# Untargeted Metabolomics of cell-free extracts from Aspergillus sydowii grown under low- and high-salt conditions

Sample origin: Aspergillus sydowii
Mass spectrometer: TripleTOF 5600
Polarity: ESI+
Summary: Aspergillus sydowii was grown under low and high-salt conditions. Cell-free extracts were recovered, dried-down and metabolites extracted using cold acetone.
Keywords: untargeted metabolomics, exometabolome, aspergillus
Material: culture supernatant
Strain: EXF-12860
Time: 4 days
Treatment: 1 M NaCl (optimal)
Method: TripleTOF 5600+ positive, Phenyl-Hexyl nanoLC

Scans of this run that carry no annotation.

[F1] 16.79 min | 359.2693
peak_mz = [343.0156, 341.2862, 341.2477, 341.2038, 326.9847, 323.2576, 323.2237, 313.1271, 313.0924, 305.2454, 287.2342, 271.2615, 271.1566, 231.1384, 229.2082, 213.1296, 202.1024, 123.1169];
rel = [47, 6, 100, 6, 20, 15, 12, 9, 10, 19, 11, 43, 7, 8, 7, 10, 10, 9];

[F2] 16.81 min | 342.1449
peak_mz = [342.1447, 324.1714, 324.1412, 324.1262, 302.1848, 301.0895, 298.1248, 282.1776, 242.2113, 213.0549, 211.0548, 202.1786, 202.1158, 202.1057, 185.1540, 149.0881, 123.1139, 70.0672];
rel = [100, 14, 47, 8, 7, 7, 16, 10, 74, 9, 14, 13, 7, 9, 13, 9, 8, 48];

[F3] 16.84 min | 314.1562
peak_mz = [314.1549, 296.2042, 296.1619, 279.2142, 272.9435, 261.1491, 256.2273, 242.2200, 187.9746, 182.1514, 182.1179, 166.0818, 123.1165, 100.0734, 100.0388, 84.0784, 83.0841, 58.0672];
rel = [100, 5, 5, 5, 5, 5, 5, 11, 6, 94, 47, 5, 100, 6, 16, 5, 11, 6];

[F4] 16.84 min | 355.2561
peak_mz = [337.2324, 337.2075, 319.2395, 310.2019, 309.1241, 293.1879, 292.1930, 281.0553, 267.0003, 242.2133, 238.0973, 236.1382, 210.1454, 202.1118, 161.1165, 161.1061, 123.1125, 73.0484];
rel = [6, 7, 5, 100, 7, 3, 47, 7, 34, 5, 5, 6, 4, 7, 12, 4, 6, 5];

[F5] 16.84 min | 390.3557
peak_mz = [372.2816, 357.0885, 357.0731, 355.1960, 354.2638, 354.2493, 337.2492, 336.2375, 309.2893, 309.2797, 309.2632, 291.2863, 291.2674, 273.2585, 235.2023, 217.1902, 212.1555, 163.1481];
rel = [27, 16, 24, 28, 40, 52, 27, 31, 30, 28, 32, 36, 100, 49, 33, 33, 22, 24];

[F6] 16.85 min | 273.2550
peak_mz = [273.2537, 255.2074, 255.0860, 217.1970, 217.1269, 203.1761, 189.1542, 185.9991, 184.0742, 177.1619, 175.1428, 163.1484, 149.1308, 147.1195, 137.1302, 135.1113, 107.0882, 95.0850];
rel = [100, 14, 8, 14, 4, 23, 8, 3, 3, 16, 3, 32, 27, 12, 4, 10, 6, 4];

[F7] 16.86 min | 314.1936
peak_mz = [296.2253, 296.1585, 279.1548, 268.0293, 257.2374, 207.1845, 202.1136, 182.1527, 182.1187, 173.0950, 149.0608, 126.0904, 123.1168, 120.0838, 100.0739, 100.0390, 84.0822, 83.0890];
rel = [11, 13, 8, 8, 6, 14, 7, 93, 31, 7, 5, 9, 100, 11, 9, 13, 5, 6];

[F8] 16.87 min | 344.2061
peak_mz = [344.2040, 327.1769, 326.2327, 326.1775, 309.1646, 308.2723, 290.2458, 273.1943, 252.2014, 225.1171, 215.1355, 212.1624, 211.1383, 207.1028, 202.1031, 194.1516, 165.0863, 135.0821];
rel = [25, 21, 12, 8, 42, 9, 7, 10, 7, 11, 11, 100, 9, 12, 12, 13, 10, 9];

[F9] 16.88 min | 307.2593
peak_mz = [307.2554, 289.2182, 289.1720, 271.2069, 265.1953, 261.1577, 253.1938, 247.1817, 245.1754, 219.1526, 217.1421, 164.1061, 161.1316, 151.1132, 136.1062, 135.1133, 123.1177, 69.0746];
rel = [77, 66, 51, 84, 31, 41, 72, 53, 55, 99, 100, 39, 13, 25, 38, 15, 41, 13];

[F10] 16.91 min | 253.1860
peak_mz = [235.2038, 235.1547, 235.1337, 235.0813, 235.0283, 217.1558, 217.1198, 208.1332, 207.1288, 207.1118, 207.0315, 199.1526, 197.1196, 183.1176, 171.1115, 157.1005, 147.1157, 145.0987];
rel = [27, 53, 100, 14, 15, 22, 17, 14, 16, 33, 20, 13, 57, 15, 25, 14, 12, 15];

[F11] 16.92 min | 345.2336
peak_mz = [345.2367, 327.2340, 327.1889, 309.2682, 300.1783, 291.2704, 291.2552, 273.2559, 235.2081, 217.1967, 216.1488, 202.1048, 191.1783, 168.1369, 163.1475, 149.1323, 137.1296, 123.1161];
rel = [19, 5, 4, 9, 32, 13, 6, 6, 17, 11, 7, 6, 5, 100, 8, 9, 5, 28];

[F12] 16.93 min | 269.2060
peak_mz = [269.2064, 251.2017, 251.1259, 233.1873, 233.1703, 223.0634, 215.1899, 209.1890, 207.0334, 199.0688, 195.1363, 181.1155, 177.1288, 163.1114, 159.1101, 139.0330, 129.0534, 127.0701];
rel = [100, 28, 2, 2, 4, 19, 2, 9, 7, 4, 12, 3, 2, 2, 3, 2, 3, 3];

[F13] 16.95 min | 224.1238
peak_mz = [224.1265, 210.0123, 208.0299, 207.0342, 206.1183, 196.1289, 182.9666, 182.9543, 182.1171, 178.1231, 150.1273, 138.9640, 137.9659, 136.1123, 122.0565];
rel = [56, 9, 100, 3, 12, 33, 5, 14, 19, 57, 3, 2, 3, 23, 3];

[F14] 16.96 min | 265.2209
peak_mz = [247.1763, 247.1367, 247.1250, 245.1742, 229.1217, 219.1544, 217.1376, 205.0659, 191.1506, 189.0909, 176.9831, 175.1070, 165.1248, 151.1107, 147.1145, 133.1003, 93.0706, 91.0535];
rel = [20, 9, 5, 24, 13, 92, 100, 7, 5, 7, 6, 7, 10, 47, 5, 36, 15, 4];

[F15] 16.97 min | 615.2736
peak_mz = [615.2755, 597.3262, 568.3431, 540.2518, 540.2118, 515.2690, 515.2460, 458.2006, 454.1676, 444.1885, 385.2195, 357.2186, 346.1703, 328.1967, 296.1797, 213.0500, 172.0941, 144.1018];
rel = [100, 3, 3, 49, 3, 8, 14, 4, 4, 2, 29, 8, 3, 3, 3, 3, 23, 71];

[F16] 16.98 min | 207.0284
peak_mz = [207.0314, 189.1743, 189.1561, 189.1303, 189.0986, 165.1341, 160.9501, 151.0405, 149.1357, 149.0586, 149.0453, 149.0165, 147.1199, 147.0755, 133.0963, 128.9502, 119.1068, 113.0601];
rel = [100, 4, 8, 4, 6, 2, 5, 2, 2, 3, 5, 2, 2, 6, 3, 3, 2, 2];

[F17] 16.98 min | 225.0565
peak_mz = [225.0585, 211.0018, 209.0295, 207.1430, 207.1276, 207.1143, 207.0393, 197.1367, 197.0748, 183.1190, 183.0977, 179.1411, 179.1240, 179.0628, 179.0279, 151.0339, 137.1180, 123.0020];
rel = [72, 7, 100, 5, 4, 5, 5, 7, 6, 5, 8, 4, 13, 11, 5, 12, 5, 12];

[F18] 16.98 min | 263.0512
peak_mz = [263.0541, 245.1545, 245.1245, 245.1064, 245.0889, 235.1706, 227.1416, 217.1659, 217.1527, 209.1322, 205.1222, 203.1395, 202.1434, 185.1331, 157.1018, 145.1032, 143.0865, 139.0371];
rel = [100, 62, 5, 6, 4, 4, 29, 5, 12, 8, 20, 12, 31, 17, 5, 7, 4, 16];

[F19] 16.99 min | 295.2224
peak_mz = [295.2245, 277.2166, 277.1927, 277.1848, 277.0689, 259.1956, 249.2102, 249.1757, 241.2044, 235.1728, 202.1131, 179.1069, 175.1598, 163.1506, 161.1060, 147.1224, 135.1143, 81.0737];
rel = [40, 100, 2, 4, 6, 16, 5, 3, 11, 4, 3, 10, 6, 3, 7, 4, 6, 5];

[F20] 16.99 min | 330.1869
peak_mz = [312.2519, 312.1774, 312.1609, 312.1385, 295.2367, 277.2229, 277.2037, 274.1284, 259.2085, 256.1221, 230.2314, 230.1043, 190.0777, 190.0688, 173.0433, 158.0401, 123.1154, 115.0399];
rel = [18, 61, 8, 8, 12, 24, 39, 100, 18, 26, 9, 62, 14, 37, 24, 15, 61, 71];

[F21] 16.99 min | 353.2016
peak_mz = [353.2033, 335.2395, 335.2168, 335.1028, 317.2319, 307.2015, 297.1733, 285.1917, 285.1802, 279.2057, 271.1687, 253.1882, 253.1596, 235.1408, 225.1715, 194.1178, 193.1066, 157.1109];
rel = [100, 19, 13, 8, 19, 48, 8, 6, 12, 47, 38, 8, 21, 12, 7, 51, 8, 6];

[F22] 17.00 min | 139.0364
peak_mz = [139.0397, 121.0953, 121.0313, 95.0493, 93.0911, 83.0872];
rel = [100, 1, 13, 17, 1, 3];

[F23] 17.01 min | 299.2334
peak_mz = [299.2364, 283.0530, 281.2280, 281.0421, 263.2042, 263.1731, 263.1560, 257.2505, 255.2084, 246.1574, 245.1488, 243.2273, 243.0523, 235.1622, 223.1693, 217.1588, 187.1266, 186.9999];
rel = [100, 72, 50, 15, 7, 15, 18, 14, 8, 15, 15, 12, 7, 9, 7, 12, 8, 7];

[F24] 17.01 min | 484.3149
peak_mz = [484.3174, 466.2567, 228.1241, 184.1699];
rel = [100, 3, 11, 21];

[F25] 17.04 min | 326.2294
peak_mz = [309.1107, 309.0710, 308.2158, 308.1292, 290.2242, 290.2032, 283.1487, 281.0944, 280.1677, 279.1193, 273.2235, 268.2206, 255.1694, 237.0653, 155.0310, 132.0984, 125.0958, 95.0844];
rel = [5, 5, 30, 5, 6, 9, 5, 10, 5, 100, 11, 15, 5, 6, 51, 5, 9, 5];

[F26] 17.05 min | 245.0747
peak_mz = [245.0775, 227.1415, 209.1377, 204.0172, 204.0063, 203.0464, 199.1454, 185.1318, 183.1150, 171.1162, 158.0052, 157.1261, 157.1005, 157.0342, 156.1393, 145.9631, 145.1011, 125.0976];
rel = [100, 35, 18, 7, 6, 5, 27, 29, 9, 8, 6, 6, 10, 11, 5, 5, 13, 6];

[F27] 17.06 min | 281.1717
peak_mz = [263.1748, 263.1563, 263.1376, 263.1010, 245.1555, 227.1449, 223.1127, 218.1108, 217.1456, 205.1157, 199.1451, 185.1362, 166.0829, 151.1075, 151.0271, 135.0749, 133.0998, 129.0868];
rel = [71, 35, 24, 35, 100, 66, 41, 32, 20, 84, 38, 37, 21, 66, 24, 35, 60, 19];

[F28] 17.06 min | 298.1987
peak_mz = [298.2015, 282.0481, 281.1747, 266.0177, 263.1604, 257.0712, 245.1547, 227.1491, 227.1315, 223.1153, 214.1122, 205.1263, 203.1374, 185.1403, 167.0863, 153.1049, 151.1118, 133.1013];
rel = [4, 100, 7, 4, 35, 15, 41, 9, 6, 11, 12, 10, 16, 6, 4, 4, 26, 7];

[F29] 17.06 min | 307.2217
peak_mz = [307.2219, 289.2166, 271.2224, 271.2038, 265.2053, 253.1944, 247.1912, 247.1821, 245.1813, 245.1674, 243.2151, 219.1562, 217.1401, 213.1603, 202.1073, 149.1307, 143.0915, 124.1163];
rel = [100, 40, 5, 32, 17, 17, 6, 6, 5, 4, 4, 29, 26, 6, 8, 5, 5, 4];

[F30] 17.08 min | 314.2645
peak_mz = [314.2669, 297.1701, 296.1900, 296.1502, 279.2021, 279.1897, 279.1595, 278.1812, 260.1697, 256.2277, 250.1905, 250.1624, 242.2080, 242.1605, 210.2220, 123.1186, 86.0969];
rel = [15, 3, 6, 4, 3, 3, 2, 20, 6, 100, 4, 3, 6, 3, 8, 3, 2];
